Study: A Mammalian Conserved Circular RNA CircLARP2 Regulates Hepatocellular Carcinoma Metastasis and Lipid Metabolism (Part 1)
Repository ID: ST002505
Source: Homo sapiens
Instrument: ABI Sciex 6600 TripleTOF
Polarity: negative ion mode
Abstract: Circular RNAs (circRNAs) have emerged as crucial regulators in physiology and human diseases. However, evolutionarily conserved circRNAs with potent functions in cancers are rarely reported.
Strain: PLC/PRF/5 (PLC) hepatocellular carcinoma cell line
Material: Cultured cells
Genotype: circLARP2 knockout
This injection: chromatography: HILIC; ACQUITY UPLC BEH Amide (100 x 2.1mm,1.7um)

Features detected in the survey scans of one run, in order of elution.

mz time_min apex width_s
660.6325 14.40 1.5e5 6
931.6654 14.40 1.4e5 11
1054.7484 14.40 1.3e5 13
1009.7515 14.40 1.1e5 16
900.7093 14.41 5.3e5 14
1162.8249 14.41 1.8e5 7
1344.8059 14.41 1.6e5 7
1198.8024 14.41 1.4e5 7
762.6260 14.43 7.3e5 7
1276.8182 14.43 4.2e5 7
1012.7781 14.43 3.2e5 11
808.6226 14.43 2.5e5 9
711.6289 14.45 9.2e5 6
884.7230 14.45 1.9e5 7
968.6951 14.45 1.1e5 15
938.6955 14.49 4.8e5 7
824.7021 14.49 4.8e5 7
862.6715 14.49 1.7e5 8
1006.6843 14.49 1.7e5 7
887.6947 14.49 1.4e5 8
950.7266 14.49 1.3e5 13
1011.6723 14.49 1.2e5 9
622.6169 14.50 9.0e5 7
736.6112 14.50 4.9e5 7
942.6804 14.50 4.2e5 9
916.6640 14.50 2.3e5 12
750.5291 14.50 2.0e5 7
662.6135 14.50 1.8e5 6
782.6018 14.50 1.3e5 7
739.6685 14.50 1.2e5 16
984.6502 14.50 1.1e5 12
926.6947 14.52 8.0e5 6
812.7018 14.52 7.4e5 6
994.6826 14.52 2.4e5 6
928.6976 14.52 2.3e5 8
924.7152 14.52 2.1e5 12
840.6522 14.52 9.8e4 10
990.7212 14.54 1.4e5 10
814.6745 14.54 9.7e4 9
788.5470 14.56 2.3e5 11
738.6650 14.56 2.2e5 15
660.6332 14.58 7.2e5 6
723.6293 14.58 6.0e5 6
774.6264 14.58 3.8e5 6
820.6143 14.58 1.0e5 5
666.6432 14.59 7.2e5 7
702.6210 14.59 6.2e5 6
810.6422 14.59 5.0e5 11
780.6369 14.59 1.9e5 7
729.6397 14.59 1.8e5 7
758.6098 14.59 1.8e5 10
720.6548 14.59 1.5e5 6
878.6298 14.59 1.3e5 11
814.6368 14.61 2.7e5 7
882.6244 14.61 9.5e4 7
852.6134 14.63 3.7e5 12
920.6001 14.63 1.7e5 9
576.8657 14.63 1.1e5 17
988.5891 14.63 1.0e5 13
844.6838 14.65 2.9e5 12
1316.2470 14.65 2.6e5 5
779.5394 14.65 2.6e5 8
1006.6828 14.65 2.6e5 8
1306.2170 14.65 2.4e5 7
680.9495 14.65 1.5e5 7
902.7344 14.65 1.3e5 8
816.5999 14.65 1.2e5 6
716.5413 14.65 1.1e5 6
938.6950 14.66 7.9e5 8
824.7020 14.66 7.2e5 8
860.6808 14.66 6.0e5 5
762.5301 14.66 5.1e5 8
794.6003 14.66 5.0e5 8
724.6499 14.66 4.3e5 6
719.6341 14.66 1.8e5 8
769.5104 14.66 1.2e5 9
664.6279 14.68 7.4e5 10
710.6332 14.68 7.3e5 7
662.6121 14.68 4.1e5 7
1198.7195 14.68 1.3e5 7
1130.7335 14.68 1.3e5 7
714.5447 14.68 1.1e5 8
1000.7711 14.70 1.2e6 9
1182.7516 14.70 4.3e5 7
1036.7471 14.70 3.6e5 7
700.6027 14.70 2.5e5 7
1250.7381 14.70 2.0e5 7
1068.7579 14.70 1.6e5 9
696.6470 14.70 1.5e5 12
882.6999 14.70 1.4e5 12
1104.7354 14.70 1.3e5 8
1010.7097 14.72 7.4e5 10
1078.6977 14.72 3.0e5 10
1146.6853 14.72 1.7e5 8
932.6931 14.72 1.5e5 11
875.7289 14.72 1.2e5 6
928.6847 14.72 1.2e5 27
1072.6785 14.72 9.7e4 10
958.6759 14.74 3.1e5 11
1026.6636 14.74 1.3e5 10
1000.6774 14.74 1.2e5 14
1004.7753 14.74 1.1e5 10
860.6979 14.75 3.7e5 25
913.7465 14.75 1.1e5 10
786.6376 14.77 3.1e5 17
288.9376 14.77 1.9e5 99
1052.6809 14.79 5.7e5 12
659.5418 14.79 3.8e5 8
226.9666 14.79 2.5e5 102
695.5873 14.79 1.9e5 11
954.7587 14.79 1.6e5 10
858.6850 14.79 1.6e5 26
933.6959 14.79 1.6e5 14
814.4938 14.79 1.5e5 8
974.6643 14.79 1.5e5 12
1182.6402 14.79 1.1e5 12
1085.7820 14.79 1.0e5 13
686.5610 14.79 1.0e5 9
1120.6683 14.81 2.5e5 13
906.6763 14.81 2.5e5 10
218.9827 14.81 1.8e5 101
1046.6647 14.81 1.5e5 9
1114.6533 14.81 1.4e5 11
957.7698 14.81 1.2e5 9
1042.6503 14.81 1.1e5 12
283.2652 14.81 1.1e5 9
827.7045 14.83 6.8e5 10
721.6021 14.83 2.6e5 8
966.7212 14.83 1.4e5 10
904.7132 14.83 1.3e5 17
1023.7020 14.84 7.2e5 10
980.7733 14.84 2.8e5 12
877.6975 14.84 2.8e5 10
1017.6854 14.84 1.8e5 10
945.6846 14.84 1.7e5 11
1085.6734 14.84 1.6e5 10
852.6527 14.84 1.6e5 8
1153.6604 14.84 1.3e5 10
1188.6565 14.84 1.2e5 13
711.5736 14.84 1.1e5 8
1091.6898 14.86 3.2e5 11
1159.6775 14.86 1.6e5 11
1013.6714 14.86 1.1e5 10
371.9024 14.88 1.0e5 50
983.7843 14.90 4.8e5 10
1013.7783 14.90 2.3e5 14
1051.7717 14.90 1.4e5 10
708.6540 14.92 2.2e5 8
1009.8001 14.92 2.2e5 13
372.9030 14.92 1.9e5 97
862.6955 14.93 1.1e5 14
288.9539 14.93 1.0e5 15
872.5686 14.95 1.3e5 50
439.8901 14.95 9.5e4 47
668.6152 14.97 3.6e5 8
374.9080 14.97 2.1e5 15
225.8978 14.97 1.2e5 46
854.6686 14.99 5.2e5 8
306.9203 14.99 3.4e5 45
300.9033 14.99 2.1e5 48
922.6563 14.99 1.3e5 10
436.8790 14.99 1.2e5 41
872.7226 14.99 9.9e4 7
672.6104 15.01 3.9e5 8
1048.7956 15.01 1.9e5 6
636.6327 15.01 1.8e5 8
442.8960 15.01 1.4e5 14
699.6291 15.01 1.3e5 7
508.8778 15.01 1.2e5 82
910.7406 15.01 1.2e5 7
628.6067 15.01 1.1e5 8
1039.7957 15.01 1.0e5 14
294.8864 15.01 9.6e4 44
1011.7658 15.03 4.4e5 13
802.5626 15.03 2.3e5 6
642.5991 15.03 1.9e5 6
582.8824 15.03 1.7e5 16
504.8671 15.03 1.2e5 15
1006.7891 15.03 1.2e5 17
308.9173 15.03 1.1e5 17
704.6586 15.03 9.7e4 5
674.6483 15.04 9.6e5 6
737.6451 15.04 7.2e5 5
788.6428 15.04 3.8e5 6
964.6273 15.04 2.7e5 7
1032.6129 15.04 1.6e5 5
714.6339 15.04 1.3e5 15
834.6306 15.04 1.2e5 5
1079.7539 15.04 1.1e5 8
896.6392 15.06 6.9e5 7
985.7509 15.06 1.4e5 12
1367.9074 15.06 1.1e5 9
874.6942 15.08 7.7e5 7
901.7099 15.08 2.0e5 16
1370.2935 15.08 1.8e5 4
878.6640 15.08 1.7e5 6
1088.6833 15.08 1.3e5 6
726.6626 15.08 1.0e5 6
1020.6990 15.09 4.9e5 6
1037.7839 15.09 3.1e5 15
